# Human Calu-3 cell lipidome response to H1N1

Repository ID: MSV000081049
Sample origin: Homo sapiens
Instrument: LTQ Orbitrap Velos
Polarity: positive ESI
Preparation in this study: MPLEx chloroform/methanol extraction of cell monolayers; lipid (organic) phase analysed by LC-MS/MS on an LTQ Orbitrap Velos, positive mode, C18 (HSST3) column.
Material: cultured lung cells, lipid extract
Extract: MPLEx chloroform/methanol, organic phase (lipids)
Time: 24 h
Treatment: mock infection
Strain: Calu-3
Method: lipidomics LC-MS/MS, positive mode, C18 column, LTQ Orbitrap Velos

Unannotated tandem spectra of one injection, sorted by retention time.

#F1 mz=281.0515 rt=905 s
strong (>30%): 263.2085
medium (5-30%): 155.1895 169.0941 206.1194 223.1725 235.2059 237.1340 240.1752 245.2673 262.1281

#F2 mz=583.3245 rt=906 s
strong (>30%): 527.1006
medium (5-30%): 155.0099 341.3040 449.1146 467.1261 495.0754
weak (<5%): 369.1848 497.1925

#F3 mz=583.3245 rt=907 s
strong (>30%): 341.2604 565.2750
medium (5-30%): 527.0980
weak (<5%): 566.0869

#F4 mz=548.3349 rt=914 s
strong (>30%): 184.0099 531.4053
medium (5-30%): 530.4290

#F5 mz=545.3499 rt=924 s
strong (>30%): 485.2337 487.4286 526.5804 527.3177 528.1487
medium (5-30%): 184.0911 416.3049 486.4368 489.2602 502.0564

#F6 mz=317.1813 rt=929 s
strong (>30%): 117.0308 118.0444 119.0527 299.1150
medium (5-30%): 193.0751 194.1119 195.1045 196.0833 197.1126
weak (<5%): 121.0297

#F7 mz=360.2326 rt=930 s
strong (>30%): 300.0778 325.2185 342.1617 343.0688 344.0395
medium (5-30%): 246.0931 254.9766 297.2291 304.2488 315.0014

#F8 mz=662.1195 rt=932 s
strong (>30%): 198.0624
medium (5-30%): 170.0461 644.4322
weak (<5%): 481.3517 482.3600 483.1909 575.1941 617.5845

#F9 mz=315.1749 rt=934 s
strong (>30%): 117.0158
medium (5-30%): 193.0102 195.0897 297.1353
weak (<5%): 121.0937

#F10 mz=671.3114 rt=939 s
strong (>30%): 653.2730
medium (5-30%): 597.2884 615.3326
weak (<5%): 286.9848 559.1271 573.4487 610.8177 621.6120 654.3327

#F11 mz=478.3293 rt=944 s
strong (>30%): 337.2487 460.2945
medium (5-30%): 104.0649 240.0472 422.2316 461.3210
weak (<5%): 181.0265 184.1091 199.0479 469.6612

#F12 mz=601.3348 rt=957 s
strong (>30%): 415.3449 416.2155 573.1025 583.4311 584.4440
medium (5-30%): 463.4297 541.3090
weak (<5%): 565.2197
